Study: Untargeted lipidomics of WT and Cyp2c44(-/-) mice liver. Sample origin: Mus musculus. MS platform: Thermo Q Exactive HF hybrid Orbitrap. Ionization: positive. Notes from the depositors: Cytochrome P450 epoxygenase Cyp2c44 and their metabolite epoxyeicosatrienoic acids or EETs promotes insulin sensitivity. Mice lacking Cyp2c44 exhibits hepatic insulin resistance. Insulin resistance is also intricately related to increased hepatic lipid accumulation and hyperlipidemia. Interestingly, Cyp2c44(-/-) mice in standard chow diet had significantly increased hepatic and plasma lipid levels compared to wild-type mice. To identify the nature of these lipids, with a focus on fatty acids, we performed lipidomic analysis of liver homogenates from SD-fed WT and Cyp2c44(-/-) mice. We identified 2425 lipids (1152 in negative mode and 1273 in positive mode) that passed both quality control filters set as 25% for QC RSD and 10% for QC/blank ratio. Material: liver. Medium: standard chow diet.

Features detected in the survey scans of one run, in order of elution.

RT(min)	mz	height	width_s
7.22	654.5666	9.6e5	54
7.22	782.4990	9.2e5	15
7.22	714.5322	8.8e5	15
7.23	456.3676	7.5e6	9
7.23	858.5307	6.1e6	4
7.23	622.5048	5.6e6	4
7.23	814.5236	3.9e6	7
7.23	455.3727	2.3e6	17
7.23	626.4637	2.3e6	10
7.23	510.3245	1.4e6	9
7.23	785.5527	1.3e6	12
7.23	478.1776	1.2e6	3
7.25	398.3261	2.2e6	3
7.25	479.3729	2.0e6	4
7.26	415.3553	9.4e6	5
7.26	564.4626	7.9e6	3
7.26	547.4352	5.8e6	3
7.26	402.3215	2.5e6	3
7.26	610.5416	2.5e6	10
7.26	592.4937	2.1e6	9
7.26	392.3735	2.0e6	3
7.26	569.4183	1.7e6	3
7.26	578.4782	1.7e6	6
7.26	380.2281	1.4e6	8
7.26	582.5094	1.3e6	18
7.26	332.2067	1.1e6	18
7.26	580.5297	1.1e6	13
7.26	496.4726	1.0e6	12
7.26	627.4249	1.0e6	7
7.26	260.1493	1.0e6	97
7.26	423.3467	9.3e5	8
7.27	202.2162	7.2e6	20
7.27	380.3287	6.3e6	4
7.27	424.3420	5.8e6	4
7.27	431.3128	5.1e6	3
7.27	378.2122	4.0e6	7
7.27	477.4661	3.8e6	4
7.27	334.1860	3.5e6	16
7.27	432.3831	3.4e6	5
7.27	318.1912	3.4e6	7
7.27	440.3729	3.4e6	5
7.27	409.3312	3.2e6	5
7.27	526.4098	3.2e6	6
7.27	362.2173	3.2e6	7
7.27	495.4770	3.0e6	4
7.27	622.4445	2.3e6	4
7.27	376.2330	1.7e6	6
7.27	274.1649	1.6e6	14
7.27	397.3465	1.4e6	4
7.27	322.1861	1.3e6	7
7.27	237.0831	1.3e6	6
7.27	420.2592	1.2e6	7
7.27	346.2223	1.2e6	9
7.27	320.2067	1.1e6	17
7.27	418.2431	1.1e6	17
7.27	272.1493	1.1e6	15
7.27	436.2538	1.1e6	15
7.27	316.1755	1.0e6	18
7.27	302.1962	1.0e6	19
7.27	374.2172	1.0e6	20
7.27	383.3306	9.5e5	8
7.27	514.4099	9.0e5	8
7.29	440.4457	3.2e6	5
7.29	452.3731	2.2e6	5
7.29	538.1442	1.8e6	9
7.29	295.2633	1.6e6	5
7.29	552.5343	1.6e6	9
7.29	423.4196	1.3e6	4
7.29	424.4270	1.1e6	5
7.29	306.1911	8.8e5	17
7.30	790.5245	2.9e6	4
7.30	936.5831	2.9e6	5
7.30	844.5415	1.7e6	8
7.32	850.5257	2.6e6	4
7.32	522.4874	2.3e6	4
7.32	626.5723	1.4e6	7
7.33	654.5312	2.6e6	7
7.33	740.4877	1.7e6	4
7.33	444.3680	1.4e6	4
7.33	861.5105	1.2e6	3
7.35	510.4873	5.7e6	9
7.35	564.4386	3.9e6	3
7.35	816.5400	2.5e6	11
7.35	898.5809	2.2e6	5
7.35	566.4180	2.1e6	4
7.35	466.3885	1.8e6	4
7.35	478.2984	9.0e5	6
7.35	596.4893	8.8e5	6
7.36	846.5653	8.8e6	6
7.36	506.3385	7.6e6	4
7.36	804.5554	5.2e6	7
7.36	864.5763	4.9e6	7
7.36	489.3120	4.9e6	3
7.36	666.5309	3.2e6	8
7.36	834.5299	2.9e6	7
7.36	463.3776	2.9e6	5
7.36	584.4521	2.7e6	6
7.36	688.4641	1.7e6	5
7.36	746.5351	1.4e6	6
7.36	572.4540	9.2e5	3
7.37	782.5335	7.2e6	9
7.37	780.5561	4.0e6	5
7.37	834.5862	2.9e6	6
7.37	412.3414	1.5e6	4
7.39	545.3974	7.8e6	4
7.39	756.5566	5.7e6	5
7.39	510.4513	3.2e6	4
7.39	889.4999	1.5e6	5
7.39	438.3572	1.0e6	12
7.39	816.6117	1.0e6	3
7.40	557.4564	6.4e6	4
7.40	758.5340	5.4e6	11
7.40	526.4094	4.4e6	5
7.40	528.4978	3.3e6	11
7.40	664.5153	2.3e6	14
7.40	802.5914	1.6e6	4
7.40	557.3990	1.5e6	4
7.40	221.1319	1.3e6	4
7.40	674.4751	1.3e6	7
7.40	221.1388	9.1e5	4
7.41	435.4190	6.3e6	5
7.41	605.4402	3.5e6	22
7.41	494.3598	3.2e6	4
7.41	849.5097	2.1e6	6
7.41	496.4353	1.2e6	3
7.43	638.4987	3.8e6	20
7.43	519.4398	3.7e6	4
7.43	536.4663	2.0e6	3
7.43	468.4040	1.6e6	3
7.43	510.3695	1.2e6	4
7.44	440.3728	9.0e6	4
7.44	804.5180	5.0e6	4
7.44	312.3259	4.8e6	3
7.44	423.3462	3.3e6	4
7.44	403.3566	2.1e6	4
7.44	610.5052	1.5e6	6
7.44	439.3410	1.4e6	6
7.44	906.5716	1.2e6	13
7.44	391.3204	8.9e5	18
7.45	568.4571	8.4e6	4
7.45	622.5045	5.0e6	5
7.45	456.3674	4.3e6	4
7.45	607.4775	2.7e6	13
7.45	874.5816	2.6e6	8
7.45	341.3049	2.1e6	4
7.45	854.4986	1.9e6	3
7.45	698.4542	1.8e6	3
7.45	347.1850	1.7e6	8
7.45	552.4612	1.6e6	4
7.45	840.5384	1.4e6	5
7.45	299.2579	1.3e6	5
7.45	869.6099	9.5e5	20
7.47	936.5825	3.4e6	7
7.47	740.4869	1.3e6	4
7.47	522.3914	1.2e6	3
7.48	496.3755	7.9e6	5
7.48	804.5581	6.9e6	4
7.48	654.4585	6.2e6	17
7.48	788.5216	3.9e6	7
7.48	507.4765	2.8e6	5
7.48	714.5057	2.2e6	3
7.48	465.4294	1.5e6	5
7.48	542.5135	9.7e5	9
7.48	569.5329	9.3e5	4
7.48	682.5263	9.0e5	7
7.49	856.5718	7.6e6	5
7.49	802.5579	5.7e6	8
7.49	808.5495	4.8e6	8
7.49	505.4607	2.5e6	7
7.49	740.5243	1.8e6	8
7.49	732.5166	1.3e6	9
7.51	393.3360	8.4e6	4
7.51	780.5560	6.6e6	3
7.51	410.3625	4.6e6	4
7.51	406.3888	3.1e6	3
7.51	810.5292	2.2e6	12
7.51	333.2059	2.2e6	6
7.51	361.2735	1.9e6	4
7.51	836.5837	1.8e6	6
7.51	843.5214	1.5e6	3
7.51	832.5359	1.4e6	6
7.51	854.6531	1.1e6	4
7.51	594.5457	9.3e5	7
7.51	852.5370	9.1e5	8
7.52	484.4717	4.1e6	4
7.52	468.3502	3.5e6	4
7.52	730.5024	3.3e6	4
7.52	754.5039	2.7e6	4
7.52	467.4455	2.0e6	4
7.52	777.5469	1.4e6	4
7.52	854.5541	1.4e6	9
7.52	387.2894	1.2e6	3
7.52	598.5405	1.0e6	27
7.52	758.4983	9.8e5	4
7.52	460.3178	8.8e5	4
7.54	882.5865	8.3e6	5
7.54	824.5434	6.3e6	5
7.54	901.5451	5.9e6	4
7.54	777.5816	4.6e6	8
7.54	470.3834	3.7e6	16
